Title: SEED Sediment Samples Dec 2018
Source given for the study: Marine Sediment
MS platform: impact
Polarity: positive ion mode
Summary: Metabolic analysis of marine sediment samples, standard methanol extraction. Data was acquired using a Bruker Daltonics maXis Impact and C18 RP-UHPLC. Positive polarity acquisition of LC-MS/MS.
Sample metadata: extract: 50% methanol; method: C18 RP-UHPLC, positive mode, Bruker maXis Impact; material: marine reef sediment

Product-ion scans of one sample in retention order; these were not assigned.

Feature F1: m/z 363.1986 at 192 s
363.199: 100
362.242: 69
363.244: 20

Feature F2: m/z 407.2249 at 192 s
405.210: 100
407.225: 76

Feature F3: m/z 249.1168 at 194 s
189.043: 100
233.069: 98
145.017: 95
207.054: 79
163.027: 72
161.064: 61
227.103: 42
100.991: 39
183.077: 34
139.052: 32
205.091: 32
249.116: 29
119.001: 17
181.038: 17
126.044: 15
174.071: 12
234.073: 9
148.057: 8
196.085: 8
225.064: 7
152.058: 6
143.002: 6

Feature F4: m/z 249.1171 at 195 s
189.043: 100
145.017: 97
161.063: 96
233.069: 92
207.054: 83
163.028: 68
100.991: 59
139.051: 41
227.103: 37
183.076: 32
181.038: 27
249.117: 25
126.044: 23
205.088: 20
119.000: 19
160.991: 14
174.070: 13
148.057: 11
179.001: 10
196.086: 9
234.073: 9
218.101: 8

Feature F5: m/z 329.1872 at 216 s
89.059: 100
133.086: 51
177.112: 19
87.045: 17
166.089: 10
217.104: 10
144.072: 8
134.088: 6
90.063: 6

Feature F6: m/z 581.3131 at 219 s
581.312: 100

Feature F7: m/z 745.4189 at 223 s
745.419: 100

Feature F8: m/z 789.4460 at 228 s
789.445: 100
787.428: 1

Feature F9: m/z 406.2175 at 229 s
406.217: 100
133.084: 10
89.061: 8
403.713: 8
403.209: 5
277.102: 5
171.061: 3
144.079: 3
189.047: 3
177.116: 2
321.124: 2
124.079: 2
207.061: 2

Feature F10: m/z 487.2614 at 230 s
487.262: 100
484.254: 15
484.755: 8
485.260: 4
393.208: 4
437.236: 4
89.059: 3
481.259: 3
277.095: 2
349.184: 2
133.085: 2
305.159: 2
449.232: 2
436.213: 2
462.240: 2
265.086: 2
485.757: 2
428.225: 1
317.155: 1
463.253: 1
144.078: 1
438.235: 1

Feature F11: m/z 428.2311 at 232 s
428.229: 100
425.721: 7
133.085: 6
89.059: 5
425.224: 5
277.097: 4
403.209: 4
233.072: 3
177.114: 2
404.211: 2
426.227: 2
321.120: 2
205.041: 1
86.097: 1
235.125: 1

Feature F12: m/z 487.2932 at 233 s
450.244: 100
450.745: 70
451.246: 24
89.059: 17
133.086: 17
177.112: 6
145.086: 5
466.218: 3
87.044: 3
101.058: 3
265.091: 3
134.089: 2
451.751: 2

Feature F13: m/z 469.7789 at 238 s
133.085: 100
89.059: 70
177.111: 40
240.112: 29
144.075: 27
277.097: 20
321.124: 19
447.238: 17
233.071: 17
166.091: 17
365.154: 14
174.073: 13
261.132: 12
391.189: 12
468.234: 12
221.138: 12
131.068: 10
196.084: 10
189.043: 9
251.080: 9

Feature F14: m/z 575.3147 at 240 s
575.314: 100
572.306: 7
572.807: 4
573.308: 2
481.262: 2
89.060: 2
133.085: 2
437.235: 2
525.287: 1
393.212: 1
349.182: 1
537.289: 1
569.313: 1
449.236: 1
493.261: 1
573.809: 1
305.158: 1
550.293: 1
177.112: 1

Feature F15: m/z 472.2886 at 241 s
89.060: 100
133.087: 98
393.213: 59
102.067: 54
437.238: 30
124.081: 28
177.110: 27
134.088: 24
453.191: 24

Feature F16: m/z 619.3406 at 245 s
619.340: 100
540.006: 10
616.333: 5
477.990: 4
558.016: 3
616.835: 3
133.085: 2
89.060: 2
393.971: 2
455.987: 2
617.336: 2
525.289: 2
475.991: 2
481.262: 1
437.235: 1
569.315: 1
415.971: 1
413.979: 1
349.185: 1
331.954: 1
613.339: 1
537.294: 1

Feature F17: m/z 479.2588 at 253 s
479.257: 100
477.252: 38
133.085: 11
89.060: 10
449.235: 8
437.232: 8
233.069: 6
277.094: 6
405.211: 6
177.111: 5
251.081: 5
189.044: 4
393.207: 3
361.183: 3
144.076: 3
321.121: 3

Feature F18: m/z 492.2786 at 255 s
481.263: 100
133.085: 97
89.059: 77
393.209: 55
437.239: 54
177.111: 44
361.182: 38
277.095: 37
405.208: 35
349.184: 32
265.079: 31
449.234: 31
305.157: 29
144.077: 27
251.080: 27
207.054: 27
233.066: 26

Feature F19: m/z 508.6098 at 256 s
508.609: 100
506.603: 25
506.936: 18
89.060: 8
133.086: 7
481.261: 6
177.113: 5
437.235: 5
449.238: 5
493.265: 4
233.070: 4
277.097: 3
405.207: 2
321.120: 2
361.186: 2

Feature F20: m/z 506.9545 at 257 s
133.085: 100
481.265: 51
493.260: 45
89.060: 40
177.111: 40
277.097: 35
233.070: 32
437.239: 28
144.077: 27
189.044: 26
393.209: 22
449.236: 21
207.055: 17
281.047: 16
349.186: 16

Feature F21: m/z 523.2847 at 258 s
523.284: 100
521.279: 26
521.614: 16
133.085: 8
177.112: 5
481.263: 5
89.059: 5
493.261: 4
393.212: 3
251.080: 3
437.235: 3
449.234: 2
144.077: 2
233.069: 2
506.610: 2
221.138: 2

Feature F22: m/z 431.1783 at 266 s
431.178: 100
124.937: 14
287.063: 13
185.115: 4
288.067: 1
425.161: 1
142.948: 1

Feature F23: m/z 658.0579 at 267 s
431.178: 100
133.085: 30
425.161: 29
89.058: 29
432.181: 18
177.113: 14
87.045: 7
287.065: 5
426.164: 5
483.114: 4
655.365: 3
265.164: 3
409.193: 3

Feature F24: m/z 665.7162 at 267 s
431.178: 100
432.183: 24
425.162: 10
133.087: 8
433.181: 4
89.060: 4
287.063: 3
525.279: 3
663.316: 2
426.180: 2

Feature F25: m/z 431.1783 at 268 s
431.178: 100
124.937: 15
287.063: 14
185.115: 5
288.066: 1
142.948: 1

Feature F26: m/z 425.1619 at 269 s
425.162: 100
299.058: 28
281.047: 24
325.073: 8
180.958: 6
317.069: 6
242.995: 5
300.059: 5
171.101: 4
136.930: 4
162.945: 4
154.941: 4
326.077: 3
224.983: 2
343.080: 2
216.981: 2
175.063: 2
307.065: 2
131.039: 2
283.061: 2
193.076: 2
369.103: 2

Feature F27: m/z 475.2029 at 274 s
475.205: 100
417.173: 9
287.059: 8
124.937: 7
459.252: 7
185.115: 6

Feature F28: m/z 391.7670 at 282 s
229.146: 100
184.642: 69
123.114: 25
297.488: 21
230.143: 20

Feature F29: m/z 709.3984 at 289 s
709.397: 100
533.163: 13
489.187: 5

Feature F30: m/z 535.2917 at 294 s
533.331: 100
149.025: 60
351.212: 33
533.133: 30
208.169: 30
121.072: 27

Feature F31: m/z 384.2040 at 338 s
149.022: 100
148.038: 24
166.050: 22
284.165: 19
137.132: 19
150.025: 9
121.028: 8
95.084: 6
133.030: 5
255.138: 5
165.066: 4
285.166: 4
138.131: 4
314.066: 4
154.159: 3
81.072: 3
135.117: 3
130.029: 3
234.110: 2
160.043: 2

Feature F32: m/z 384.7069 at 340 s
149.023: 100
166.050: 15
137.132: 14
148.039: 13
284.166: 10
150.027: 7
225.107: 7
154.158: 6
121.029: 5
95.083: 5
81.070: 4
165.065: 4
301.193: 4
133.028: 3
285.171: 3
302.175: 3
314.067: 3
138.133: 3
105.035: 3
296.058: 3
177.061: 2
219.170: 2

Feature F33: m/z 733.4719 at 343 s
733.470: 100
323.259: 12
377.187: 10
730.444: 7
731.447: 6
701.420: 3
658.865: 2

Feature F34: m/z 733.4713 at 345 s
733.471: 100
323.255: 14
731.455: 8
730.440: 4
100.947: 4

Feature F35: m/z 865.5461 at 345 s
865.550: 100
861.525: 6
862.522: 6
323.259: 5
863.522: 5
833.344: 4
863.411: 2
319.226: 2
827.326: 2
324.259: 2
833.397: 2

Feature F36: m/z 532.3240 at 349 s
532.322: 100
323.257: 13
530.303: 9
131.085: 4
313.070: 4

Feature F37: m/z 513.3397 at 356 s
513.339: 100
303.143: 32
511.327: 14
215.090: 13
304.143: 6
287.065: 4
305.158: 3
185.155: 3
171.068: 3
217.105: 2
173.079: 2
306.160: 2
128.952: 2

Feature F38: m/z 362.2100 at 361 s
149.023: 100
105.033: 80
137.131: 50
284.164: 39
148.039: 36
166.049: 24
154.161: 19
150.025: 15
165.066: 13
122.061: 11
81.070: 11
203.114: 10
285.165: 9
301.193: 8
106.037: 8
77.040: 6
121.026: 6
177.063: 6
133.027: 5
135.115: 5

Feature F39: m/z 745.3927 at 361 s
745.393: 100
743.427: 1

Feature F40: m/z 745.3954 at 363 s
745.395: 100
744.444: 4
743.919: 3
744.393: 2

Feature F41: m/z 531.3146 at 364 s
531.314: 100
295.224: 15
339.255: 11
277.214: 7
529.301: 7
529.269: 5

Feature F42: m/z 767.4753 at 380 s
767.476: 100
307.264: 14
89.058: 8
427.199: 7
765.426: 7
133.084: 6
744.428: 5
765.948: 5
744.770: 5

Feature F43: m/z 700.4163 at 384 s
700.413: 100
307.264: 15
656.385: 13
656.052: 12
698.414: 7
656.723: 6
698.068: 5
698.735: 5
569.309: 4
427.197: 4
481.258: 4
553.283: 4
685.153: 4
657.374: 3
685.747: 3
226.953: 3
696.915: 3
428.202: 3
686.095: 3
308.258: 3
685.416: 3
525.284: 3

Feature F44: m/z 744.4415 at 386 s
744.441: 100
700.077: 14
700.415: 13
448.225: 13
307.263: 10
449.214: 8
133.085: 8
137.131: 8
284.168: 7
700.747: 7
742.104: 7
729.432: 6
742.440: 6
393.210: 5
160.042: 5
109.098: 4
466.227: 4
525.286: 4
95.087: 4
216.925: 4

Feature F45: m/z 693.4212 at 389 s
693.423: 100
690.409: 15
307.264: 10
690.076: 9
690.743: 7
691.080: 5
675.731: 3
133.085: 3
525.289: 3
89.060: 2
109.100: 2
177.115: 2
308.270: 2
647.052: 2
636.880: 2

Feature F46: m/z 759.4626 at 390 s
759.461: 100
307.262: 9
133.084: 3
693.421: 2
308.266: 2
756.449: 2
693.927: 1
89.061: 1
525.286: 1
694.437: 1
221.136: 1
715.430: 1
147.116: 1
554.851: 1
734.427: 1
226.945: 1
734.770: 1
757.438: 1
177.111: 1
393.212: 1
134.092: 1
351.293: 1

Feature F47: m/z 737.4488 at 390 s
737.446: 100
307.265: 10
734.434: 6
133.085: 5
308.268: 3
734.104: 2
671.409: 2
89.060: 2
734.765: 2
735.439: 1
177.112: 1
734.941: 1
735.099: 1
719.422: 1
690.414: 1
109.099: 1
101.059: 1
145.084: 1
690.080: 1
289.251: 1
719.762: 1
245.226: 1

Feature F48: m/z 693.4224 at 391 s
693.420: 100
690.408: 22
690.074: 12
690.743: 11
307.263: 10
691.077: 6
691.413: 4
133.085: 3
646.383: 3
646.045: 3
308.267: 3
89.059: 2
675.730: 2
675.397: 2
646.718: 2
690.912: 1
177.114: 1
691.747: 1
437.235: 1
676.064: 1
87.045: 1
647.055: 1

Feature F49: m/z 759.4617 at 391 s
759.459: 100
307.263: 11
133.085: 3
308.267: 2
89.060: 1
693.419: 1
177.111: 1
756.453: 1
756.953: 1
757.455: 1
693.923: 1
734.103: 1
263.235: 1
221.136: 1
734.773: 1

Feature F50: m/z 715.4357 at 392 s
715.433: 100
307.263: 14
133.085: 4
308.266: 3
89.060: 3
712.922: 2
690.407: 2
177.112: 2
690.069: 2
690.744: 1
712.424: 1
691.076: 1
713.433: 1
649.403: 1
245.228: 1
95.086: 1
81.069: 1
646.711: 1
713.919: 1
675.735: 1

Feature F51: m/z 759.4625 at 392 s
759.460: 100
307.263: 12
133.085: 4
308.267: 3
756.451: 3
756.953: 2
177.113: 2
89.059: 2
693.421: 1
757.454: 1
693.924: 1
263.237: 1
694.423: 1
702.415: 1
757.949: 1

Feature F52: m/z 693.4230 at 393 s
693.422: 100
690.409: 24
307.262: 16
690.075: 11
690.744: 11
691.079: 6
133.085: 4
691.411: 3
308.268: 3
646.385: 2
177.113: 2
89.059: 2
646.049: 2
646.715: 2
675.738: 1
675.395: 1
627.386: 1
263.239: 1
481.265: 1
690.910: 1
95.084: 1
627.880: 1

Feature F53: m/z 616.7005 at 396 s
616.696: 100
540.006: 38
558.015: 17
477.990: 13
475.992: 11
393.965: 9
307.261: 8
455.985: 8
413.974: 6
457.980: 5
572.676: 5
133.086: 5
415.969: 5
89.060: 4
573.007: 4
289.947: 4
614.679: 4
331.953: 3
373.962: 3
351.961: 3
602.020: 3
613.347: 2

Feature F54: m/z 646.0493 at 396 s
646.048: 100
307.261: 15
644.003: 10
602.022: 10
89.058: 9
643.044: 9
644.386: 8
213.184: 7
109.100: 7
133.085: 6
620.036: 6

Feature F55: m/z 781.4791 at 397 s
781.484: 100
779.469: 6
778.463: 4
307.263: 3
715.426: 3
778.970: 2
779.958: 2
133.085: 2
308.266: 2
371.160: 2
81.067: 1
304.912: 1

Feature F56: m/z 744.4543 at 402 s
744.455: 100
678.420: 6
307.265: 6
678.919: 4
679.426: 2
687.908: 2
308.268: 1
679.913: 1
216.919: 1

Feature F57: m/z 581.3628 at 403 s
581.368: 100
307.265: 16
578.338: 7
578.858: 5
569.312: 5
308.268: 5
89.059: 4
133.099: 4

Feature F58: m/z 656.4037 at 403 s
656.403: 100
307.263: 6
308.268: 1
590.362: 1
133.085: 1
590.861: 1
89.060: 1
653.395: 1
177.113: 1
599.353: 1

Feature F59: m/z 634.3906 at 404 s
634.390: 100
307.263: 5
133.086: 1
308.266: 1
568.352: 1
631.380: 1
577.841: 1
89.060: 1
577.340: 1

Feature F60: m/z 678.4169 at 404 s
678.416: 100
612.878: 7
307.262: 6
612.377: 5
613.372: 1
308.268: 1
133.085: 1
675.911: 1
343.223: 1
590.369: 1
675.405: 1
621.375: 1
144.078: 1
200.947: 1
676.406: 1
89.060: 1
124.079: 1
621.870: 1

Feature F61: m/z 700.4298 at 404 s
700.430: 100
634.387: 13
634.893: 10
307.264: 6
644.013: 3
612.383: 2
308.267: 2
697.421: 2
343.216: 2
635.394: 2
371.160: 2
524.327: 2
177.109: 1
344.229: 1
166.090: 1
642.379: 1
393.199: 1
568.344: 1

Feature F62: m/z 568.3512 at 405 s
568.350: 100
307.263: 4
133.085: 1
502.309: 1
511.305: 1
502.807: 1
565.835: 1
89.060: 1
566.332: 1
135.118: 1

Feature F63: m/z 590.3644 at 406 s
590.363: 100
307.263: 8
524.324: 2
89.061: 2
133.086: 2
308.266: 2
587.350: 1
177.115: 1
533.809: 1
525.325: 1
533.307: 1
123.115: 1
524.831: 1
289.250: 1
587.863: 1
